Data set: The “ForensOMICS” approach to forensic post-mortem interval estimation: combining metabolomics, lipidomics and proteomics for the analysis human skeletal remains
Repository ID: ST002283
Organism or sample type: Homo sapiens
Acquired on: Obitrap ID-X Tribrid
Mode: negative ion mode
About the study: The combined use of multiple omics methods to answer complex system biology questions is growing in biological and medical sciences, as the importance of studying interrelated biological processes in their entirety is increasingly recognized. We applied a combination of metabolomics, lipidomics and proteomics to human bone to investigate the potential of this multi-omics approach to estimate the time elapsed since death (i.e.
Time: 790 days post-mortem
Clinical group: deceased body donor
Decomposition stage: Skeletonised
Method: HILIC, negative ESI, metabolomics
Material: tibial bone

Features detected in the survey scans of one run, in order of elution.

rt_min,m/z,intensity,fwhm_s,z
12.75,594.836,3.5e4,49,-
12.75,768.782,3.1e4,22,-
12.75,969.644,2.4e4,8,1
12.75,758.752,2.4e4,21,-
12.75,945.645,1.1e5,20,-
12.75,978.760,1.0e5,20,-
12.75,704.808,4.2e4,72,-
12.75,993.639,2.7e4,14,-
12.75,622.776,2.3e4,25,-
12.76,937.699,5.1e4,11,1
12.76,988.695,5.1e4,20,-
12.76,1109.853,2.7e4,17,-
12.76,834.767,2.5e4,39,-
12.76,1111.854,2.3e4,11,-
12.77,776.811,4.6e4,34,-
12.77,509.350,4.1e4,20,-
12.77,692.778,3.9e4,18,-
12.79,766.780,3.6e4,65,-
12.79,828.751,2.4e4,4,-
12.80,999.833,3.0e4,4,1
12.81,1053.881,6.9e4,7,1
12.97,502.854,2.5e4,11,-
12.99,1086.910,3.0e4,6,-
13.00,1005.795,4.1e4,22,-
13.00,1085.907,2.7e4,6,-
13.00,673.392,2.7e4,6,-
13.01,871.631,5.2e4,11,-
13.01,825.584,3.9e4,19,-
13.01,762.765,2.8e4,77,-
13.01,760.524,2.7e4,25,-
13.02,916.670,3.5e4,12,-
13.02,947.648,3.2e4,9,-
13.02,822.611,3.1e4,9,-
13.05,945.645,8.9e4,13,1
13.05,945.788,8.0e4,5,1
13.05,1092.846,6.1e4,27,-
13.06,894.649,8.0e4,12,1
13.06,798.592,3.5e4,27,-
13.06,1114.943,3.4e4,4,-
13.06,991.636,3.2e4,9,1
13.06,1181.893,2.8e4,3,-
13.07,762.454,2.4e4,26,1
13.07,872.630,2.3e4,12,-
13.08,1069.730,3.3e4,29,-
13.08,891.675,2.3e4,15,-
13.12,618.351,2.6e4,16,-
13.12,917.676,2.4e4,12,-
13.12,531.882,2.4e4,38,-
13.13,936.696,6.5e4,21,1
13.15,1050.799,5.4e4,15,-
13.16,1093.844,5.4e4,27,1
13.16,913.678,4.5e4,21,-
13.16,722.405,2.4e4,20,-
13.16,969.643,2.3e4,20,1
13.17,1051.862,2.3e4,5,-
13.19,1069.876,6.4e4,7,1
13.19,1033.682,2.4e4,9,-
13.20,502.848,2.7e4,23,-
13.21,377.294,2.9e4,9,-
13.21,842.791,2.6e4,48,-
13.21,830.752,2.3e4,105,-
13.22,988.695,5.1e4,27,1
13.22,905.691,3.2e4,29,1
13.22,958.715,3.0e4,11,1
13.22,721.409,2.4e4,29,-
13.22,1049.797,6.3e4,21,-
13.22,981.674,4.6e4,64,1
13.23,873.607,6.4e4,29,-
13.23,1052.797,2.9e4,20,-
13.23,756.751,2.6e4,15,-
13.25,979.672,1.1e5,47,-
13.25,912.678,9.2e4,28,-
13.25,987.693,7.8e4,19,-
13.25,446.261,4.2e4,29,-
13.25,440.284,3.7e4,29,-
13.25,780.564,2.5e4,20,-
13.25,559.306,2.4e4,25,-
13.26,1070.731,2.5e4,36,1
13.26,1068.735,2.5e4,68,-
13.28,836.768,2.6e4,16,-
13.30,1053.881,8.4e4,6,1
13.31,1151.879,2.3e4,12,-
13.32,999.834,1.3e5,5,1
13.32,906.768,2.3e4,19,-
13.38,938.699,2.6e4,7,-
13.39,764.774,3.1e4,24,-
13.39,550.858,2.4e4,43,-
13.40,980.675,9.6e4,71,-
13.40,637.322,2.8e4,10,-
13.40,468.895,2.6e4,19,-
13.41,947.736,2.3e4,14,-
13.46,502.856,2.3e4,8,-
13.48,1117.897,4.7e4,5,1
13.48,489.284,3.7e4,31,-
13.50,1107.869,2.6e4,6,-
13.52,620.779,2.6e4,17,-
13.54,778.809,3.0e4,16,-
13.56,936.696,6.2e4,16,-
13.58,830.535,2.5e4,8,-
13.59,1078.837,4.9e4,8,-
